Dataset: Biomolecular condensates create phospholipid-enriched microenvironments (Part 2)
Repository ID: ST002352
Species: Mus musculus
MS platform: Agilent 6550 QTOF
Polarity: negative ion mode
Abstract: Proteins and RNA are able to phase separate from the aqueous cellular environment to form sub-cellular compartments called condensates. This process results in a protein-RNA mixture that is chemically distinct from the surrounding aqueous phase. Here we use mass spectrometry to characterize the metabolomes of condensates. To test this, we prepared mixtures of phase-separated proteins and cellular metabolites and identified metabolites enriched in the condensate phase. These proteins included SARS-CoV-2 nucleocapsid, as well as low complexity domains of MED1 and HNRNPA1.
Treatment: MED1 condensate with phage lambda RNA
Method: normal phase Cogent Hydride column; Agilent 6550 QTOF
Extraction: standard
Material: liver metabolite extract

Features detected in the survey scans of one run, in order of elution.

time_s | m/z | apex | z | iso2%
1605 | 339.019 | 1.5e4 | - | -
1605 | 34.968 | 1.1e4 | - | -
1605 | 209.992 | 9.0e3 | - | -
1606 | 351.022 | 2.7e4 | - | -
1606 | 323.004 | 1.1e4 | - | -
1607 | 235.041 | 2.6e4 | - | -
1608 | 190.038 | 9.3e3 | - | -
1609 | 231.051 | 1.7e4 | - | -
1609 | 207.995 | 1.4e4 | - | -
1610 | 161.021 | 1.0e4 | - | -
1610 | 298.006 | 1.0e4 | - | -
1610 | 644.114 | 7.7e3 | - | -
1611 | 191.033 | 2.3e4 | - | -
1613 | 287.037 | 1.6e4 | - | -
1613 | 295.012 | 1.6e4 | - | -
1613 | 147.031 | 1.6e4 | - | -
1613 | 661.085 | 1.1e4 | - | -
1613 | 192.992 | 1.0e4 | - | -
1614 | 332.042 | 2.2e4 | - | -
1614 | 253.998 | 1.1e4 | - | -
1614 | 172.030 | 1.1e4 | - | -
1616 | 234.045 | 1.8e4 | - | -
1616 | 952.179 | 1.5e4 | - | -
1617 | 973.157 | 1.9e4 | - | -
1617 | 196.027 | 1.1e4 | - | -
1617 | 189.035 | 9.4e3 | - | -
1619 | 308.999 | 1.0e4 | - | -
1621 | 294.984 | 1.4e4 | - | -
1623 | 289.032 | 1.7e4 | - | -
1624 | 210.988 | 1.2e4 | - | -
1625 | 386.086 | 9.5e3 | - | -
1626 | 88.988 | 1.1e4 | - | -
1627 | 320.061 | 9.5e3 | - | -
1628 | 140.995 | 1.8e4 | - | -
1629 | 333.038 | 1.3e4 | - | -
1630 | 953.176 | 1.1e4 | - | -
1634 | 197.023 | 1.3e4 | - | -
1635 | 235.044 | 2.4e4 | - | -
1635 | 355.028 | 1.6e4 | - | -
1636 | 386.087 | 1.1e4 | - | -
